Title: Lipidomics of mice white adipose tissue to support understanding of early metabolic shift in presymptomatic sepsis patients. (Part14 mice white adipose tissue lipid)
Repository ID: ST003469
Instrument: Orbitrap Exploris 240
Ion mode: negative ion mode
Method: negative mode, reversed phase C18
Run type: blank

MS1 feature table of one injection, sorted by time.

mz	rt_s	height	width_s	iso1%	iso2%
263.889	1136	2.0e5	246	-	-
297.153	1138	1.8e5	417	-	-
339.200	1145	2.5e5	420	-	-
297.869	1145	1.2e5	184	-	-
494.106	1146	1.2e5	200	-	-
261.892	1147	3.1e5	284	-	-
421.226	1149	1.3e5	286	-	-
303.939	1167	1.4e5	246	-	-
299.919	1173	1.1e5	179	-	-
271.921	1175	1.3e5	264	-	-
544.185	1218	1.0e5	135	-	-
296.890	1221	1.2e5	143	-	-
605.888	1222	1.2e5	97	-	-
394.891	1226	1.0e5	3	-	-
401.925	1230	1.7e5	164	-	-
308.917	1234	1.2e5	57	-	-
374.906	1238	2.4e5	98	-	-
323.909	1245	1.3e5	184	-	-
537.901	1245	1.4e5	103	-	-
265.951	1251	2.1e5	134	-	-
240.929	1251	1.0e5	129	-	-
333.938	1252	2.5e5	124	-	-
469.913	1254	1.4e5	101	-	-
231.932	1257	2.1e5	211	10	-
306.919	1259	3.8e5	129	-	-
238.932	1259	3.3e5	132	-	-
503.881	1259	1.4e5	14	-	-
435.894	1259	1.3e5	117	-	-
578.869	1259	2.4e5	89	-	-
510.881	1259	2.3e5	97	-	-
646.856	1259	2.0e5	49	-	-
229.921	1259	2.0e5	294	-	-
352.912	1259	1.6e5	7	-	-
784.829	1259	1.0e5	4	-	-
439.888	1260	4.1e5	10	-	-
643.850	1260	3.1e5	5	-	-
215.868	1260	2.8e5	7	-	-
711.837	1260	2.7e5	7	-	-
575.863	1260	2.6e5	7	-	-
367.906	1260	2.4e5	148	-	-
